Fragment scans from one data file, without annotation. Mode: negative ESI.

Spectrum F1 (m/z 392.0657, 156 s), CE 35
```text
(192.012,122);
(210.022,607);
(211.024,49);
(214.017,230);
(228.033,93);
(244.976,59);
(254.013,97);
(255.233,41);
(272.022,33);
(274.920,27);
(286.038,85);
(303.030,21);
(312.054,226);
(316.049,63);
(323.978,117);
(325.055,219);
(330.065,796);
(331.067,98);
(335.010,73);
(346.058,69);
(347.067,43);
(348.075,1000);
(349.078,104);
(356.044,54);
(356.992,87);
(374.054,94)
```

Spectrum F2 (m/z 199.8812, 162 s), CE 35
```text
(89.024,41);
(110.970,1000);
(111.915,57);
(129.016,57);
(135.937,502);
(136.937,41);
(141.906,456);
(142.906,20);
(155.891,67);
(160.917,27);
(170.941,20);
(178.232,55)
```

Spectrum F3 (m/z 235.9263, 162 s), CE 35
```text
(101.941,428);
(145.930,1000);
(148.879,21);
(162.893,21);
(190.852,40)
```

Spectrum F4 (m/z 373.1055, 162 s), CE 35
```text
(253.063,1000);
(254.066,70);
(301.070,61);
(318.897,74)
```

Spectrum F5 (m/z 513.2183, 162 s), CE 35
```text
(245.114,28);
(249.086,28);
(267.096,1000);
(268.099,71);
(393.096,71)
```

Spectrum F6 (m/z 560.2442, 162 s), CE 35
```text
(249.085,55);
(267.096,1000);
(268.100,79);
(395.992,40);
(440.201,47);
(525.115,43)
```

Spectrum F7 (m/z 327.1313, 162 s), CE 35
```text
(128.035,32);
(238.083,1000);
(239.087,63);
(267.096,26);
(290.933,33)
```

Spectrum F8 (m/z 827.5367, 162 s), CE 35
```text
(340.189,303);
(425.289,29);
(443.299,915);
(444.302,111);
(553.336,708);
(554.338,129);
(596.377,235);
(656.446,1000);
(657.449,209);
(699.489,179);
(725.468,185);
(766.482,727);
(767.487,179);
(809.526,313);
(810.530,35);
(827.537,151)
```

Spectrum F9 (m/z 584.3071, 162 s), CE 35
```text
(494.803,27);
(548.330,1000);
(549.333,178)
```

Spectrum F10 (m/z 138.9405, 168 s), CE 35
```text
(57.975,1000);
(94.917,27)
```

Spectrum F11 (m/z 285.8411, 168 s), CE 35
```text
(227.865,1000);
(228.867,28)
```

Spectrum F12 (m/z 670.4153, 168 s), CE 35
```text
(212.140,42);
(278.187,29);
(322.177,376);
(323.181,40);
(457.266,246);
(481.315,38);
(499.325,1000);
(500.328,162);
(580.862,26);
(591.350,41);
(596.378,78);
(609.361,475);
(610.362,88);
(652.403,334);
(653.408,79)
```

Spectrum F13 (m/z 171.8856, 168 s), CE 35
```text
(57.975,115);
(78.959,26);
(99.925,57);
(103.040,102);
(107.941,581);
(113.910,149);
(113.941,70);
(119.879,65);
(126.881,212);
(127.039,23);
(127.920,55);
(127.957,223);
(128.878,78);
(141.936,274);
(142.949,54);
(142.966,28);
(143.887,121);
(143.915,23);
(143.951,65);
(145.882,1000);
(153.019,24);
(153.936,23);
(161.898,62);
(163.893,460)
```

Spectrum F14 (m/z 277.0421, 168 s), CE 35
```text
(125.036,292);
(149.033,1000);
(165.028,45);
(180.028,104);
(182.044,59);
(183.835,44);
(194.005,148);
(207.039,605);
(208.020,120);
(208.953,75);
(209.054,688);
(218.938,67);
(220.020,199);
(229.021,52);
(230.963,48);
(230.992,119);
(231.036,567);
(231.871,68);
(232.979,202);
(233.052,129);
(237.049,89);
(241.793,206);
(241.884,379);
(247.031,231);
(249.047,663);
(251.062,195);
(257.036,451);
(258.980,67)
```

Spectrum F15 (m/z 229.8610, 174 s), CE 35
```text
(165.917,1000);
(229.861,22)
```

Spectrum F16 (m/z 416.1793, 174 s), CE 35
```text
(357.008,23);
(398.167,1000);
(399.171,127)
```

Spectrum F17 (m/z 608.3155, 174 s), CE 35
```text
(518.319,885);
(519.323,139);
(571.231,189);
(572.237,1000);
(573.241,194);
(573.361,357)
```

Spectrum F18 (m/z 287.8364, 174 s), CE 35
```text
(229.861,1000)
```

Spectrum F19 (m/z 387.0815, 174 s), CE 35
```text
(138.055,165);
(182.045,1000);
(183.049,56);
(318.909,27);
(328.924,21);
(340.980,28);
(341.049,133);
(350.901,35)
```

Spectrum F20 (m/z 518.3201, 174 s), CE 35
```text
(286.177,36);
(311.209,41);
(329.220,67);
(330.204,60);
(347.230,311);
(348.234,30);
(373.209,39);
(383.230,24);
(439.256,31);
(444.283,428);
(445.286,68);
(457.267,1000);
(458.269,143);
(458.300,36);
(470.298,56);
(498.293,50);
(500.309,304);
(501.312,52)
```

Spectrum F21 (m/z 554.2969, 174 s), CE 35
```text
(518.319,1000);
(519.322,176)
```

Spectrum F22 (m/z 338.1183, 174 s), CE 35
```text
(163.113,253);
(166.098,70);
(173.886,41);
(197.054,110);
(201.926,45);
(217.998,24);
(242.851,40);
(243.114,105);
(247.864,33);
(257.917,24);
(260.140,1000);
(261.144,98);
(264.098,22);
(270.798,36);
(270.815,29);
(271.025,443);
(277.041,26);
(278.906,37);
(278.974,75);
(294.015,84);
(294.841,26);
(304.130,402);
(305.133,39);
(310.916,63);
(320.915,44);
(321.091,98)
```

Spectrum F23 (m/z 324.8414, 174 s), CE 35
```text
(265.858,1000);
(266.858,41)
```

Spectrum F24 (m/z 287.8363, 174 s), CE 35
```text
(229.861,1000);
(230.862,43)
```

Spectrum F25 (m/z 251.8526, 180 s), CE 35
```text
(148.879,219);
(149.887,27);
(171.885,162);
(180.851,1000);
(181.851,25);
(193.877,340);
(206.855,42);
(207.832,37);
(207.862,102)
```

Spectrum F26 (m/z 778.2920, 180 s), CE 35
```text
(459.142,40);
(477.152,26);
(526.205,56);
(606.195,63);
(607.198,22);
(613.227,34);
(631.237,284);
(632.240,70);
(649.248,251);
(650.250,54);
(760.279,1000);
(761.283,250)
```

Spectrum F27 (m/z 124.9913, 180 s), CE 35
```text
(96.960,1000)
```

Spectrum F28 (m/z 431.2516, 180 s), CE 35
```text
(257.161,23);
(268.167,116);
(285.193,46);
(286.177,172);
(303.203,50);
(304.188,1000);
(305.191,104);
(357.214,104);
(358.197,70);
(378.203,23);
(383.230,36);
(384.213,96);
(385.070,49);
(396.214,161);
(397.217,26);
(413.240,448);
(414.223,508);
(415.228,74)
```

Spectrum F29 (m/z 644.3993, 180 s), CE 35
```text
(187.109,90);
(297.146,456);
(328.236,48);
(456.283,372);
(457.285,50);
(474.293,1000);
(475.296,144);
(498.340,54);
(516.352,138);
(570.362,70);
(572.751,92);
(573.317,25);
(584.329,371);
(585.333,66);
(608.308,128);
(609.293,422);
(626.388,524);
(627.391,126)
```

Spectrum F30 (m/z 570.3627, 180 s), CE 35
```text
(212.141,75);
(230.151,428);
(231.155,26);
(298.188,36);
(322.177,60);
(340.188,539);
(341.191,56);
(382.246,90);
(400.257,1000);
(401.260,130);
(442.315,73);
(468.294,132);
(480.169,24);
(510.293,374);
(511.297,67);
(552.351,61)
```

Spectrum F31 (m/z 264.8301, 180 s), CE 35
```text
(206.854,1000);
(207.855,32)
```

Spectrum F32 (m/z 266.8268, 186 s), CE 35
```text
(206.855,140);
(207.856,73);
(208.851,1000);
(209.852,30);
(225.893,30)
```

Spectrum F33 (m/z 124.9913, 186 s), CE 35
```text
(96.960,1000)
```

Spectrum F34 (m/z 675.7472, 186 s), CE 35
```text
(600.221,52);
(600.723,31);
(609.226,92);
(609.728,56);
(618.232,23);
(618.734,23);
(635.722,71);
(636.221,59);
(644.727,71);
(645.229,37);
(648.730,64);
(649.224,110);
(649.724,70);
(657.735,623);
(658.234,549);
(658.733,201);
(659.229,30);
(666.740,1000);
(667.241,396);
(667.741,49)
```

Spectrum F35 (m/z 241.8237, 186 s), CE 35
```text
(183.848,1000)
```

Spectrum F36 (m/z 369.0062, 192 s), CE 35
```text
(167.978,41);
(207.026,60);
(209.005,78);
(211.968,25);
(222.984,57);
(225.036,64);
(233.005,27);
(234.984,55);
(235.020,25);
(237.036,73);
(248.963,156);
(249.000,59);
(250.019,59);
(251.015,1000);
(252.017,81);
(263.015,35);
(264.023,163);
(267.010,32);
(276.995,131);
(281.026,334);
(282.028,29);
(290.002,31);
(295.005,330);
(296.007,29);
(300.902,26);
(308.013,93);
(324.995,22);
(325.016,26)
```

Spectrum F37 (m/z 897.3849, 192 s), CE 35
```text
(384.188,37);
(733.304,23);
(782.358,151);
(783.361,46);
(844.334,21);
(861.362,21);
(862.347,511);
(863.351,202);
(879.374,1000);
(880.372,379);
(881.361,41)
```

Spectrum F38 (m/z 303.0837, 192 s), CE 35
```text
(235.082,22);
(240.051,23);
(248.924,53);
(257.078,1000);
(258.081,85);
(259.243,34)
```

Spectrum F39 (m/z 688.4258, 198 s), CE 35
```text
(230.152,64);
(268.167,45);
(286.178,40);
(304.188,280);
(305.192,21);
(340.188,109);
(358.199,31);
(383.230,20);
(384.214,46);
(396.214,61);
(414.225,273);
(415.227,39);
(457.267,35);
(499.324,81);
(517.335,1000);
(518.339,188);
(542.366,41);
(560.377,113);
(586.357,42);
(609.361,54);
(614.388,60);
(627.372,556);
(628.374,136);
(652.404,26);
(670.414,415);
(671.416,90)
```

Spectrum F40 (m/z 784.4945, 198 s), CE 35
```text
(340.188,48);
(425.288,25);
(443.299,372);
(444.302,47);
(535.325,28);
(553.335,345);
(554.339,57);
(638.435,22);
(656.446,402);
(657.449,91);
(748.472,51);
(766.482,1000);
(767.485,262)
```

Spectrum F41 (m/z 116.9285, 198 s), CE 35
```text
(57.975,40);
(59.014,442);
(71.050,326);
(72.974,25);
(73.029,1000);
(74.025,173);
(88.040,35);
(98.024,63);
(99.008,39);
(99.045,33)
```

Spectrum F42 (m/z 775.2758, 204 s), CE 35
```text
(508.132,25);
(526.142,445);
(527.145,79);
(544.153,25);
(739.253,231);
(740.255,46);
(757.263,1000);
(758.266,188)
```

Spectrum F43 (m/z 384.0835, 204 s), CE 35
```text
(158.982,21);
(164.071,57);
(222.030,788);
(223.033,47);
(236.092,51);
(248.960,24);
(258.074,170);
(264.041,37);
(270.074,33);
(294.051,1000);
(295.055,78);
(326.124,100)
```

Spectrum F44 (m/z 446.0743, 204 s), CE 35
```text
(164.071,27);
(236.092,21);
(284.021,730);
(285.024,50);
(310.016,48);
(326.031,37);
(326.124,24);
(356.042,1000);
(357.045,94);
(378.004,30);
(379.036,23);
(400.048,53)
```

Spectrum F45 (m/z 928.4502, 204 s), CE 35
```text
(352.162,23);
(540.253,146);
(722.347,34);
(740.357,69);
(764.369,23);
(782.379,85);
(799.405,28);
(868.416,40);
(886.427,68);
(892.427,92);
(893.415,57);
(910.437,1000);
(911.437,225)
```

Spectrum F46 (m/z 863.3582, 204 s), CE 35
```text
(430.187,31);
(431.171,65);
(546.198,88);
(559.230,24);
(560.213,68);
(592.229,37);
(657.229,30);
(675.240,113);
(683.349,24);
(684.331,150);
(685.337,27);
(729.338,21);
(730.319,121);
(731.313,28);
(747.345,147);
(748.329,1000);
(749.332,155);
(772.337,21);
(781.347,98);
(782.345,23);
(799.358,628);
(800.361,115);
(821.333,63);
(827.336,70);
(845.345,565);
(846.343,111)
```

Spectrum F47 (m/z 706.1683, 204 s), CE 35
```text
(349.025,52);
(379.035,235);
(380.039,22);
(526.104,230);
(527.109,84);
(544.114,65);
(615.145,21);
(616.135,1000);
(617.140,196)
```

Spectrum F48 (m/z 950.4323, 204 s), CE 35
```text
(374.145,22);
(391.159,56);
(520.208,29);
(540.253,173);
(545.208,33);
(562.235,430);
(563.237,49);
(580.245,27);
(744.328,44);
(762.339,168);
(763.340,27);
(770.222,20);
(804.361,77);
(821.386,52);
(890.398,51);
(908.408,135);
(914.409,36);
(915.394,30);
(932.419,1000);
(933.414,296);
(934.402,24)
```

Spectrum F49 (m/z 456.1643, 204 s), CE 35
```text
(277.083,1000);
(278.086,114);
(320.886,21)
```

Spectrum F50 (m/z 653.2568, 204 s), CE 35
```text
(236.092,253);
(260.093,26);
(278.103,95);
(326.124,1000);
(327.128,68);
(524.246,41);
(581.050,39)
```

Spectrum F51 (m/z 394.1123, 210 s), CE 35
```text
(164.071,32);
(232.059,62);
(236.092,47);
(258.074,1000);
(259.078,92);
(270.074,227);
(288.085,84);
(304.081,75);
(312.085,85);
(318.095,214);
(326.063,21);
(326.124,222);
(326.903,22);
(330.096,29);
(348.106,236)
```
